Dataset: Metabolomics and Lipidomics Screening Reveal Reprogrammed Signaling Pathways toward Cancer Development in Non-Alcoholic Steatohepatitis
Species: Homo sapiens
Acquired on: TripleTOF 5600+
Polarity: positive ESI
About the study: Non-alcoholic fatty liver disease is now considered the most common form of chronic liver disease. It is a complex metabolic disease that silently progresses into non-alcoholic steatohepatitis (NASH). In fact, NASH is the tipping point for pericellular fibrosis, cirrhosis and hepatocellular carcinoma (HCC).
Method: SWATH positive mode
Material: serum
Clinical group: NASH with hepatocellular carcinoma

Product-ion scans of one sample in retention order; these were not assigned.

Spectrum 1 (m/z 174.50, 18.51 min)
65.0364   12, 73.0649   32, 77.0371   21, 91.0539   14, 93.0654   28, 102.0922   20, 105.0681   20, 107.0490   15, 119.0835   13, 121.0281   16, 132.0830   14, 133.0617   13, 133.0989   14, 135.0437   39, 135.0992   26, 149.0230   61, 149.1188   13, 152.1429   16, 156.0822   17, 157.0858   22, 158.1012   26, 158.1527   100, 159.0887   14, 159.1579   19, 160.0954   17, 162.1160   22, 163.0370   33, 171.1454   15

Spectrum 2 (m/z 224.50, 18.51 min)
57.0704   12, 77.0390   12, 79.0554   12, 81.0695   13, 91.0539   21, 93.0697   23, 95.0835   14, 105.0692   12, 119.0865   29, 121.0282   14, 121.0633   14, 129.0708   20, 145.0994   18, 149.0221   100, 159.0645   24, 165.0543   12, 175.1421   13, 177.0548   15, 177.1236   18, 205.1572   87, 206.1599   16, 208.1821   13, 211.1664   13, 217.1067   25, 219.1736   24, 220.1848   24, 221.1893   14, 222.1121   14

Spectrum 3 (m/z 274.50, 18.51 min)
57.0703   3, 67.0540   2, 81.0715   2, 95.0861   2, 121.0290   4, 123.1158   1, 133.0954   1, 135.1164   2, 149.0229   100, 150.0262   15, 151.1124   2, 161.0938   2, 161.1297   1, 173.1340   1, 185.1293   1, 201.0472   4, 205.0850   5, 221.1194   2, 235.1821   2, 237.1394   2, 253.1368   2, 256.2980   8, 257.1870   2, 257.3034   2, 263.2361   2, 269.2044   2, 270.2778   2, 270.3118   5

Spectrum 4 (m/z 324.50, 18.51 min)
89.0596   17, 91.0529   26, 112.8913   24, 114.8929   14, 119.0817   14, 121.1005   14, 133.0861   20, 147.0786   89, 149.1301   16, 151.0941   24, 163.0730   22, 195.1103   14, 277.2107   27, 279.2298   20, 291.2471   63, 292.2506   16, 295.2265   24, 297.2415   25, 301.1382   24, 303.2336   18, 304.2993   100, 305.2996   34, 307.1721   15, 309.1921   14, 309.2395   16, 313.2337   20, 317.1163   27, 317.2086   50

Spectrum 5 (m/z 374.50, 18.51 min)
85.0277   58, 129.0615   17, 133.0876   29, 147.0767   19, 149.0231   76, 163.0751   69, 195.1203   29, 255.1325   19, 321.2439   17, 335.2787   100, 336.2895   25, 341.2741   35, 343.1621   17, 347.2612   18, 351.2001   19, 352.3186   18, 355.0729   27, 355.2274   24, 357.2777   27, 359.2080   20, 363.2546   24, 365.1434   28, 365.2082   17, 367.2302   17, 368.2773   24, 371.1018   22, 371.2255   19, 371.3076   19

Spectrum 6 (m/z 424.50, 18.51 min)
85.0268   15, 133.0888   5, 149.0227   4, 221.1511   7, 259.0969   4, 279.2294   31, 280.2315   6, 341.2630   8, 391.2761   9, 400.3402   100, 401.1891   4, 401.3428   51, 402.3472   7, 403.2282   5, 403.3125   4, 405.2854   4, 406.2722   4, 407.2714   21, 408.2813   12, 409.2063   5, 409.2819   6, 410.2967   5, 411.2591   4, 411.3150   4, 415.2685   5, 417.2570   16, 418.2617   6, 421.3403   4

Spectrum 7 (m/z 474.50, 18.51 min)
112.8959   31, 147.0658   38, 184.0739   52, 221.0847   36, 279.2319   69, 341.0156   82, 342.0202   28, 429.0866   45, 445.1176   100, 445.3260   24, 446.1246   42, 447.1220   24, 449.3528   29, 450.3600   49, 451.3002   51, 451.3529   30, 452.3208   25, 461.1900   28, 461.3033   56, 462.3005   32, 463.3402   30, 464.3144   97, 465.3264   59, 467.2758   95, 467.3556   25, 468.2781   39, 468.3765   23, 469.2231   33

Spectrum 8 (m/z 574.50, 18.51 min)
133.0869   29, 227.2007   20, 277.2187   21, 279.2328   18, 447.2549   16, 495.3888   17, 512.4139   43, 513.4134   17, 539.3984   27, 550.3470   24, 550.6275   26, 553.3108   43, 554.3224   16, 555.3387   81, 556.3339   32, 556.4425   28, 557.3250   16, 559.3859   100, 559.4755   17, 560.3113   62, 560.3841   20, 561.3405   52, 562.3328   35, 564.4468   16, 565.3539   35, 569.3217   22, 571.3401   86, 572.3582   50

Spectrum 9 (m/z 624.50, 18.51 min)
133.0855   7, 221.0817   9, 277.2114   6, 281.0517   7, 355.0672   32, 356.0655   8, 357.0674   8, 546.3321   9, 548.3068   10, 556.4403   17, 557.4490   7, 583.3167   6, 603.4068   30, 604.4050   9, 605.3795   7, 606.4114   6, 609.3459   6, 609.4329   7, 610.1835   42, 611.1844   32, 612.1793   21, 613.1793   7, 614.1711   6, 616.1741   26, 617.1793   9, 620.4356   100, 621.4385   50, 622.4465   17

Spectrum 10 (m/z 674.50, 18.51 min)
133.0859   6, 277.2153   6, 341.0107   4, 429.0889   7, 548.3102   4, 577.3684   5, 600.4648   18, 601.4674   6, 616.1848   8, 617.1739   6, 621.4011   5, 647.4307   15, 648.4408   8, 651.3798   5, 652.2834   5, 653.3709   4, 654.1168   5, 655.3201   11, 656.3187   5, 662.3712   5, 663.4211   6, 664.4595   100, 665.4607   51, 666.4001   4, 666.4617   12, 669.3926   5, 671.4619   4, 672.4577   6

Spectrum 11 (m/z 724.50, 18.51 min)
133.0851   4, 177.1107   4, 277.2167   4, 621.3920   11, 622.3979   6, 627.4659   7, 644.4907   32, 645.4852   15, 665.4048   7, 691.4606   10, 692.4713   6, 693.4629   7, 702.3857   5, 707.3990   5, 708.4849   100, 709.4175   10, 709.4839   44, 710.4946   13, 711.4465   7, 712.4078   7, 712.4678   5, 713.3877   5, 714.4215   5, 715.5250   8, 718.3634   7, 720.4050   7, 721.4324   5, 722.4429   10

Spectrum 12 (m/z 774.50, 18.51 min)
546.3320   10, 548.3049   8, 688.5147   29, 689.5214   15, 709.4433   14, 735.4791   8, 736.5088   10, 751.4174   9, 752.5099   100, 753.4483   8, 753.5183   28, 754.4756   11, 754.5135   11, 755.3889   7, 755.4729   7, 757.4541   12, 758.2255   28, 758.3697   7, 758.4716   8, 759.2219   11, 760.2178   11, 761.2321   12, 762.4703   12, 767.4185   7, 768.4927   7, 769.3799   9, 770.4435   10, 770.5020   7

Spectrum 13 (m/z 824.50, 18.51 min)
546.3370   43, 547.3414   23, 548.3251   29, 709.4630   21, 732.5515   69, 733.5463   50, 753.4932   21, 801.4960   29, 801.5561   29, 802.4789   26, 802.5708   26, 806.3854   24, 808.4999   24, 809.4596   25, 811.3225   45, 811.4945   36, 812.5411   46, 813.4669   58, 813.5522   20, 814.4656   27, 815.4596   29, 817.4781   100, 818.3558   23, 818.4896   29, 818.6078   21, 819.4691   43, 821.4586   21, 822.4910   48

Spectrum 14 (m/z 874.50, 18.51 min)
546.3405   68, 547.3384   35, 548.3141   57, 678.4172   30, 734.3702   35, 776.5761   97, 777.5616   29, 852.5031   41, 854.1036   30, 854.5582   47, 856.5460   100, 857.2018   38, 857.5849   43, 859.0345   30, 859.4056   40, 860.5128   38, 861.4933   76, 862.4883   66, 862.6145   45, 863.2157   30, 863.4722   72, 863.6435   49, 864.4213   36, 864.5707   60, 865.4568   68, 865.5427   30, 868.5691   38, 872.3837   40

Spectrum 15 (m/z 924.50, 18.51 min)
532.3391   34, 546.3216   71, 548.3103   100, 616.1579   42, 647.2545   55, 690.3743   63, 694.3773   70, 696.3635   39, 708.3574   35, 758.3066   42, 761.3663   43, 768.3027   34, 812.2983   75, 863.2575   36, 882.2484   37, 886.2307   44, 902.0143   42, 904.5097   33, 905.5046   84, 906.4798   51, 908.1068   37, 911.5675   37, 912.4922   40, 913.5555   35, 919.6121   42, 920.5488   38, 921.4435   37, 922.3164   37

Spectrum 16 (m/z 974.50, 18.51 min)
112.8940   23, 518.3234   28, 530.3724   25, 546.3299   100, 547.3431   38, 548.3142   74, 694.3600   26, 696.3614   24, 766.2998   23, 848.2230   50, 898.1884   37, 902.2015   35, 951.4588   34, 953.4702   41, 954.5681   38, 955.5827   41, 956.1473   34, 958.1736   26, 960.1627   28, 964.3140   34, 965.5684   38, 968.5641   38, 969.5038   29, 969.7589   26, 970.0536   23, 971.4660   38, 972.0765   46, 972.6240   30

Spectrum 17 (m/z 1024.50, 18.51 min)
546.3253   100, 547.3384   28, 548.3195   57, 549.3060   33, 617.1832   30, 942.1497   30, 1002.4803   39, 1003.6204   88, 1004.5482   22, 1004.6187   35, 1004.9919   33, 1005.6815   33, 1006.5505   22, 1006.6232   44, 1006.6938   22, 1008.5991   29, 1009.5301   33, 1011.6661   22, 1013.9102   39, 1015.1038   29, 1015.5161   24, 1016.3461   29, 1018.3840   33, 1019.4054   26, 1019.5858   18, 1019.7165   26, 1020.7118   22, 1021.2775   48

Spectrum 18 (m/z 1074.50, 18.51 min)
112.8983   23, 546.3307   100, 547.3386   40, 548.3259   95, 549.2977   26, 932.2202   22, 1050.6165   78, 1051.6967   41, 1053.6055   42, 1055.3467   23, 1055.6655   60, 1056.5848   55, 1057.6005   23, 1058.0645   23, 1059.0109   35, 1060.5812   32, 1061.6516   37, 1061.9496   37, 1062.5132   28, 1062.9854   23, 1066.6674   32, 1067.6593   23, 1068.6378   32, 1070.5182   35, 1070.5839   21, 1070.7286   21, 1071.4928   28, 1071.6084   98

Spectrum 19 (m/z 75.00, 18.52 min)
50.0126   1, 51.0212   5, 53.0003   15, 53.0369   8, 54.0025   2, 55.0531   5, 57.0331   1, 58.0278   4, 58.0650   4, 59.0483   100, 60.0596   7, 60.0784   6, 61.0335   14, 65.0361   2, 67.0510   1, 69.0454   20, 70.0510   1, 70.0632   10, 72.0450   3, 72.0785   9, 73.0628   7

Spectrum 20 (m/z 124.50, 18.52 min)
55.0535   5, 58.0645   70, 59.0485   37, 59.0720   21, 60.0437   6, 65.0391   28, 72.0816   21, 73.0639   26, 77.0383   21, 79.0522   6, 91.0537   10, 92.0480   6, 93.0605   5, 94.0690   6, 100.0747   7, 103.0502   6, 106.0634   6, 107.0711   7, 108.0808   13, 109.0094   10, 114.0874   8, 115.0600   10, 118.0582   5, 118.0853   100, 119.0849   5, 120.0831   8, 121.0310   17, 122.0958   8

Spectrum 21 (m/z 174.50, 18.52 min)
55.0533   13, 57.0688   15, 59.0468   14, 73.0638   18, 89.0607   12, 93.0669   13, 102.0909   11, 105.0694   12, 117.0612   11, 121.0264   14, 130.0699   12, 131.0713   14, 133.0625   15, 135.0419   34, 135.1035   23, 149.0220   47, 150.0265   13, 152.1443   14, 158.0965   21, 158.1520   100, 159.1543   14, 161.0965   12, 162.1139   20, 163.0370   11, 163.1202   16, 164.1413   12, 170.0933   11, 171.1465   14

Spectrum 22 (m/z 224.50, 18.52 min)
59.0486   13, 69.0689   13, 73.0636   13, 77.0367   13, 91.0533   14, 95.0842   15, 111.1146   15, 112.8940   18, 129.0682   18, 131.0839   14, 145.1016   15, 149.0224   86, 159.0621   32, 161.0961   13, 165.0554   31, 173.0817   16, 177.0522   17, 177.1272   13, 195.1228   14, 205.1564   100, 206.1582   21, 207.1637   17, 209.1020   15, 214.0890   14, 217.1053   27, 219.1755   27, 220.1816   32, 222.1120   13

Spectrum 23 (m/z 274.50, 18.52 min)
57.0703   4, 67.0548   2, 81.0692   2, 91.0523   2, 95.0864   2, 119.0880   2, 121.0293   4, 121.1020   2, 131.0842   2, 133.1011   3, 135.1171   3, 149.0235   100, 150.0275   15, 151.1118   2, 161.0953   2, 161.1318   2, 165.1256   2, 177.1200   2, 201.0477   3, 205.0853   7, 221.1165   2, 241.2126   3, 256.3009   9, 257.1937   2, 263.2324   2, 270.2799   2, 270.3144   7, 271.3134   2

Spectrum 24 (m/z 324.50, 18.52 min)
112.8958   27, 114.8928   17, 133.0863   18, 147.0811   75, 151.0978   32, 163.0762   29, 199.1714   18, 277.2151   26, 279.2289   22, 291.2474   45, 292.2540   19, 295.2278   41, 296.2305   18, 297.2469   25, 303.2338   28, 304.3002   100, 305.3034   27, 307.2374   19, 309.2300   19, 311.2617   18, 313.2345   30, 315.2466   22, 317.1196   28, 317.2083   58, 318.2146   20, 319.2284   19, 321.1314   19, 321.2411   20

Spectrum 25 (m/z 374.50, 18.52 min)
85.0273   68, 105.0309   14, 129.0560   20, 130.0478   19, 133.0869   17, 147.0775   33, 149.0220   91, 151.0991   14, 163.0746   84, 177.1114   18, 195.1230   22, 266.9948   16, 281.2448   14, 303.2307   17, 327.2301   18, 333.2859   18, 335.2792   100, 341.2680   62, 351.1973   30, 355.0711   31, 355.2831   15, 356.0655   20, 357.2600   20, 357.2888   15, 358.1625   17, 361.1951   19, 365.1410   32, 365.2960   15

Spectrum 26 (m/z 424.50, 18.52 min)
85.0272   20, 112.8940   5, 121.1000   4, 144.1013   4, 147.0762   4, 149.0232   4, 161.1327   4, 185.1190   5, 221.1557   5, 227.0569   4, 277.2180   4, 279.2311   29, 280.2332   7, 341.2677   8, 342.2722   4, 357.1896   4, 383.2904   4, 400.3444   100, 401.3478   56, 402.3530   11, 403.3443   5, 407.2784   14, 408.2896   9, 409.2962   7, 411.3213   7, 413.2592   7, 417.2584   12, 418.2766   6

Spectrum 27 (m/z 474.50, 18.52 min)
147.0663   21, 184.0712   52, 221.0852   33, 279.2300   78, 280.2335   22, 292.2988   21, 341.0154   72, 342.0178   23, 429.0841   50, 430.0881   25, 431.0887   27, 433.3237   22, 445.1187   70, 445.3330   27, 446.1240   23, 446.3068   21, 447.1207   28, 447.3264   29, 450.3536   76, 451.3112   37, 451.3542   32, 459.1682   21, 461.2898   59, 462.3088   33, 463.3283   36, 464.3145   62, 465.3245   54, 467.2725   100

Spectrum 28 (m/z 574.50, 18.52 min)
133.0855   19, 177.1146   16, 227.2012   32, 277.2194   23, 279.2335   16, 447.2624   21, 512.4174   37, 550.3251   20, 550.3924   17, 550.6312   19, 553.3176   67, 554.3244   26, 555.3311   46, 556.4256   24, 557.4556   20, 558.2927   16, 559.3096   20, 559.3856   65, 559.4770   19, 560.3152   53, 561.3148   60, 562.3183   19, 563.3352   19, 565.3256   40, 567.3761   25, 569.4347   16, 571.3416   100, 572.3595   44

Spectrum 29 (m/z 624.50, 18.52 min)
133.0850   8, 221.0820   8, 277.2156   8, 281.0526   7, 355.0678   28, 356.0678   16, 357.0674   7, 546.3275   8, 547.3395   7, 556.4387   17, 600.4565   8, 603.2807   7, 603.4084   27, 604.4102   13, 610.1851   52, 611.1822   33, 612.1826   21, 613.1815   11, 614.1737   9, 615.1840   9, 615.4440   9, 616.1751   32, 617.1797   15, 619.4216   10, 620.4379   100, 621.3579   10, 621.4391   55, 622.4491   22

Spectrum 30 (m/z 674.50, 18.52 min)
133.0835   7, 355.0679   5, 429.0891   7, 546.3290   9, 548.3108   6, 577.3685   6, 600.4675   22, 601.4670   7, 616.1718   16, 617.1754   6, 647.4362   24, 648.4488   6, 651.2560   5, 651.4098   5, 653.4100   6, 654.1345   5, 655.3188   16, 656.4250   5, 657.3157   4, 657.3597   6, 660.4574   6, 664.4661   100, 665.4681   62, 666.3953   7, 666.4696   12, 669.4139   5, 672.4192   5, 672.4940   5
